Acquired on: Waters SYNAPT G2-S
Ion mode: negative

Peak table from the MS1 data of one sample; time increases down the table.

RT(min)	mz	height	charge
4.23	157.095	1.5e2	-
4.23	410.161	1.5e2	-
4.28	212.915	2.4e2	-
4.28	367.275	2.3e2	-
4.28	84.950	1.8e2	-
4.28	347.109	1.6e2	-
4.33	267.141	2.9e2	-
4.33	229.093	2.5e2	-
4.33	378.906	2.3e2	-
4.33	355.239	2.1e2	-
4.33	161.020	2.1e2	-
4.33	209.099	2.0e2	-
4.33	420.236	1.8e2	-
4.33	516.307	1.7e2	-
4.33	968.585	1.7e2	-
4.33	118.977	1.6e2	-
4.41	408.177	3.3e2	-
4.41	293.138	2.9e2	-
4.41	260.109	2.3e2	-
4.41	235.929	2.2e2	-
4.41	197.160	2.1e2	-
4.41	243.181	2.0e2	-
4.41	510.285	2.0e2	-
4.41	263.129	2.0e2	-
4.41	267.124	1.9e2	-
4.41	354.206	1.8e2	-
4.41	239.167	1.7e2	-
4.46	144.933	3.6e2	-
4.46	942.567	2.9e2	-
4.46	1032.491	2.2e2	-
4.46	331.116	2.0e2	-
4.46	283.153	1.8e2	-
4.46	193.058	1.7e2	-
4.46	413.214	1.5e2	-
4.51	211.139	2.7e2	-
4.51	125.107	2.2e2	-
4.51	840.421	2.1e2	-
4.51	443.283	1.6e2	-
4.56	219.107	3.2e2	-
4.56	185.089	2.8e2	-
4.56	395.304	2.2e2	-
4.56	261.039	2.0e2	-
4.61	258.054	3.2e2	-
4.61	287.185	2.9e2	-
4.61	301.162	2.5e2	-
4.61	461.138	2.4e2	-
4.61	209.087	2.1e2	-
4.61	176.966	2.1e2	-
4.61	369.161	2.0e2	-
4.61	209.122	1.9e2	-
4.61	238.076	1.9e2	-
4.61	225.081	1.6e2	-
4.66	348.946	3.6e2	-
4.66	327.250	3.6e2	-
4.66	497.310	3.6e2	-
4.66	152.044	3.5e2	-
4.66	337.230	3.5e2	-
4.66	383.304	3.5e2	-
4.66	473.292	3.4e2	-
4.66	267.197	3.4e2	-
4.66	243.198	3.4e2	-
4.66	349.196	3.4e2	-
4.66	220.151	3.4e2	-
4.66	429.136	3.3e2	-
4.66	492.336	3.3e2	-
4.66	239.070	3.2e2	-
4.66	299.183	3.2e2	-
4.66	285.242	3.2e2	-
4.66	257.213	3.1e2	-
4.66	387.102	3.0e2	-
4.66	263.165	2.9e2	-
4.66	378.144	2.9e2	-
4.66	295.180	2.8e2	-
4.66	336.222	2.8e2	-
4.66	171.110	2.8e2	-
4.66	225.153	2.8e2	-
4.66	413.221	2.7e2	-
4.66	310.145	2.7e2	-
4.66	186.120	2.6e2	-
4.66	223.138	2.6e2	-
4.66	544.283	2.6e2	-
4.66	223.989	2.6e2	-
4.66	269.176	2.5e2	-
4.66	153.982	2.5e2	-
4.66	199.031	2.4e2	-
4.66	251.131	2.4e2	-
4.66	201.118	2.4e2	-
4.66	327.211	2.4e2	-
4.66	195.034	2.4e2	-
4.66	614.353	2.3e2	-
4.66	449.289	2.2e2	-
4.66	471.309	2.2e2	-
4.66	298.127	2.2e2	-
4.66	323.147	2.2e2	-
4.66	171.073	2.1e2	-
4.66	329.227	2.0e2	-
4.66	238.935	1.9e2	-
4.66	209.159	1.9e2	-
4.66	162.028	1.9e2	-
4.66	143.997	1.8e2	-
4.66	517.327	1.6e2	-
4.72	178.956	2.8e2	-
4.72	726.336	2.8e2	-
4.72	236.911	2.5e2	-
4.72	382.185	2.5e2	-
4.72	281.139	2.1e2	-
4.77	185.969	3.3e2	-
4.77	102.968	1.9e2	-
4.82	128.939	2.7e2	-
4.82	659.360	2.3e2	-
4.82	212.916	2.3e2	-
4.89	183.018	3.5e2	-
4.89	311.218	2.8e2	-
4.89	411.205	1.7e2	-
4.89	291.078	1.6e2	-
4.89	265.112	1.6e2	-
4.89	399.169	1.5e2	-
4.95	1017.570	3.0e2	-
4.95	313.173	2.7e2	-
4.95	341.138	2.0e2	-
4.95	131.002	1.8e2	-
4.95	200.970	1.8e2	-
4.95	951.599	1.5e2	-
5.00	839.418	3.3e2	1
5.00	213.118	2.3e2	-
5.00	612.355	2.0e2	-
5.00	386.184	1.6e2	-
5.00	380.259	1.5e2	-
5.00	520.352	1.4e2	-
5.05	967.581	3.2e2	-
5.05	391.240	2.1e2	-
5.10	395.235	3.2e2	-
5.10	1065.554	2.9e2	-
5.10	533.356	2.6e2	-
5.10	477.306	2.4e2	-
5.10	354.212	2.0e2	-
5.10	441.186	1.9e2	-
5.15	253.083	2.4e2	-
5.15	144.992	2.0e2	-
5.15	278.141	1.9e2	-
5.15	261.039	1.9e2	-
5.15	246.987	1.7e2	-
5.15	411.172	1.6e2	-
5.20	1031.489	3.2e2	-
5.20	313.101	2.5e2	-
5.20	351.173	2.4e2	-
5.20	443.286	2.2e2	-
5.20	350.117	2.0e2	-
5.20	367.205	1.9e2	-
5.20	293.210	1.8e2	-
5.20	190.019	1.8e2	-
5.20	435.259	1.6e2	-
5.20	157.096	1.5e2	-
5.25	328.179	2.8e2	-
5.25	323.185	2.5e2	-
5.25	249.036	2.3e2	-
5.25	432.179	2.2e2	-
5.25	489.280	2.1e2	-
5.25	244.988	1.9e2	-
5.25	378.907	1.9e2	-
5.25	153.982	1.7e2	-
5.25	627.094	1.7e2	-
5.25	281.104	1.6e2	-
5.25	229.955	1.3e2	-
5.30	788.916	3.5e2	-
5.30	666.015	3.5e2	-
5.30	353.154	3.4e2	-
5.30	748.461	3.0e2	-
5.30	424.162	2.9e2	-
5.30	397.146	2.3e2	-
5.30	369.164	2.0e2	-
5.30	383.305	1.9e2	-
5.30	117.939	1.8e2	-
5.38	554.232	3.6e2	-
5.38	479.352	3.2e2	-
5.38	365.226	2.6e2	-
5.38	533.360	2.4e2	-
5.38	942.577	2.0e2	-
5.38	217.115	1.9e2	-
5.38	327.251	1.7e2	-
5.38	655.380	1.7e2	-
5.38	251.167	1.6e2	-
5.43	410.149	2.7e2	-
5.43	950.608	2.5e2	-
5.43	299.148	1.6e2	-
5.43	182.018	1.6e2	-
5.43	253.183	1.4e2	-
5.43	835.418	1.3e2	-
5.48	357.155	3.0e2	-
5.48	585.331	2.5e2	-
5.48	492.347	1.7e2	-
5.48	301.162	1.4e2	-
5.48	185.017	1.4e2	-
5.48	207.049	1.4e2	-
5.53	171.991	2.9e2	-
5.53	250.148	2.5e2	-
5.53	295.178	2.4e2	-
5.53	963.585	2.3e2	-
5.53	134.057	2.2e2	-
5.53	485.331	2.0e2	-
